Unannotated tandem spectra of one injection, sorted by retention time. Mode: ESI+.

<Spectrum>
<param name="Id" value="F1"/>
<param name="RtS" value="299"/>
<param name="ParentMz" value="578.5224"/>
<mass_to_charge>177.1042 309.1093 353.1375 414.0167 507.1509 515.0856 517.0355 542.0935 542.8995 543.7190 559.0217 559.2744 560.2336 560.7989 561.2178 562.2389</mass_to_charge>
<abundance>5 6 6 8 6 6 6 4 5 5 6 9 7 13 100 18</abundance>
</Spectrum>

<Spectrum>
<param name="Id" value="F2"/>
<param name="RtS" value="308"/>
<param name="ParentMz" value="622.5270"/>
<mass_to_charge>341.1789 464.1559 481.0265 485.9976 487.0340 501.1465 517.2209 548.2991 562.0240 573.0308 574.9938 575.8892 578.0354 584.8848 590.8068 591.1989 594.3685 602.9495 603.8922 604.1542 605.2333 606.0133</mass_to_charge>
<abundance>9 10 8 8 12 11 14 8 7 20 11 8 8 18 8 7 9 20 12 13 100 24</abundance>
</Spectrum>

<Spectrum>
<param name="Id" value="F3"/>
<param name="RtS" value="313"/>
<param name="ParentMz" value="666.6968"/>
<mass_to_charge>220.9699 441.1508 474.1809 518.2012 553.3013 574.6791 590.9772 595.2534 605.2565 622.1107 627.2746 629.1365 630.8550 647.1669 648.2552 648.9920 649.2086 649.4054 649.9100 650.1489 650.2921 656.2333</mass_to_charge>
<abundance>10 10 13 10 14 10 11 10 20 21 17 12 12 19 12 80 100 26 25 22 15 13</abundance>
</Spectrum>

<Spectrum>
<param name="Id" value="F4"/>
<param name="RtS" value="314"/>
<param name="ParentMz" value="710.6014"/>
<mass_to_charge>221.1155 305.0534 352.8418 357.0844 397.1136 411.0400 474.3030 529.1959 561.1676 649.2162 661.4800 664.0184 665.1688 672.8331 675.0306 680.0858 691.6429 692.2225 693.2504 693.6210 694.2621 695.2576</mass_to_charge>
<abundance>7 6 5 5 5 5 7 10 16 14 6 7 5 5 6 5 5 9 100 6 9 6</abundance>
</Spectrum>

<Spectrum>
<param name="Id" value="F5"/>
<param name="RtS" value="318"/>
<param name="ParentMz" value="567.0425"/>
<mass_to_charge>275.1094 276.1040 292.0794 293.0714 293.8960 309.9965 511.7688 512.1898 512.7689 513.1718 514.1176 529.3470 529.6233 530.1740 531.1963 531.9525 546.9713 547.7071 548.1949 548.5350 549.1508 550.2419</mass_to_charge>
<abundance>7 9 17 12 7 7 7 25 12 28 9 12 8 81 44 7 7 18 100 18 29 11</abundance>
</Spectrum>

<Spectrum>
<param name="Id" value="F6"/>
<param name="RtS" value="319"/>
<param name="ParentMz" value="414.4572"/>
<mass_to_charge>131.0204 133.0026 180.0886 183.0116 184.9505 197.0575 198.0810 209.0642 210.0431 213.0822 246.0842 281.1461 325.0946 333.2043 343.1392 344.2603 356.1591 394.3244 396.2904 397.2878 398.2061 399.2566</mass_to_charge>
<abundance>9 10 11 13 13 10 17 10 9 13 12 11 10 10 29 9 11 12 100 32 30 40</abundance>
</Spectrum>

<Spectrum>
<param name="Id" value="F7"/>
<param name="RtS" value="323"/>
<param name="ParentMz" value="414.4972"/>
<mass_to_charge>133.0172 150.1100 253.1842 343.2152 344.1979 368.2644 369.3863 371.0930 376.9068 378.1151 382.9398 387.1822 393.0876 394.1840 395.1080 396.3049 397.1324 398.1424 398.3355 399.2179 405.8301 412.3182</mass_to_charge>
<abundance>12 15 12 39 23 12 23 11 12 18 11 10 13 11 22 100 40 26 21 14 11 20</abundance>
</Spectrum>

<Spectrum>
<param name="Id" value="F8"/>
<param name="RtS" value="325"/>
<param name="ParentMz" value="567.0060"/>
<mass_to_charge>276.0677 292.0770 309.0076 311.1158 328.0570 348.1160 513.1044 529.2156 530.1400 531.1354 535.5114 538.2519 538.7040 539.1676 543.5847 547.2224 547.8231 548.1580 549.2147 549.9838 550.1852 551.1470</mass_to_charge>
<abundance>22 20 29 15 13 17 15 31 53 29 17 23 19 17 14 72 44 100 77 30 13 14</abundance>
</Spectrum>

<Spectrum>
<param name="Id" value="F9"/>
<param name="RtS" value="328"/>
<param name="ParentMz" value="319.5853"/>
<mass_to_charge>263.0356 272.0415 273.0067 301.0058 302.0056 303.9856</mass_to_charge>
<abundance>7 11 9 100 17 11</abundance>
</Spectrum>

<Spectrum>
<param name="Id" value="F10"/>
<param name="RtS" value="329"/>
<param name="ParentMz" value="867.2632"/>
<mass_to_charge>394.2584 396.2801 412.2918 413.2919 414.2315 720.4019 721.3620 722.3873 723.3105 723.4938 850.4133 864.3796</mass_to_charge>
<abundance>5 6 38 8 7 100 50 54 8 4 20 5</abundance>
</Spectrum>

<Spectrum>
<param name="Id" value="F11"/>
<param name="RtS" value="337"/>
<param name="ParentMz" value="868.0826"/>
<mass_to_charge>378.2992 414.3350 415.2908 720.4405 722.4011 723.3907 724.3670 850.4536 851.4467 866.4694</mass_to_charge>
<abundance>10 26 7 4 100 40 5 14 5 7</abundance>
</Spectrum>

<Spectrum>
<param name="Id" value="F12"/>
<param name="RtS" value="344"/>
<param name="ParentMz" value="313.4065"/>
<mass_to_charge>109.1106 137.0480 155.0603 169.0819 170.1210 193.0137 238.8994 277.1187 294.1481 295.1501 296.1890 297.0922</mass_to_charge>
<abundance>8 4 5 17 9 5 4 11 8 100 20 10</abundance>
</Spectrum>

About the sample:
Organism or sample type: Fungi
Instrument: amaZon X
Study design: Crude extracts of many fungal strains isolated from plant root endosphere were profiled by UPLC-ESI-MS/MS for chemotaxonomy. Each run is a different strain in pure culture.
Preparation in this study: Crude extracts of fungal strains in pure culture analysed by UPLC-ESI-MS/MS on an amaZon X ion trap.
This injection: setting: root endosphere isolate; material: crude extract of pure fungal culture; method: UPLC-ESI-MS/MS, amaZon X
Title: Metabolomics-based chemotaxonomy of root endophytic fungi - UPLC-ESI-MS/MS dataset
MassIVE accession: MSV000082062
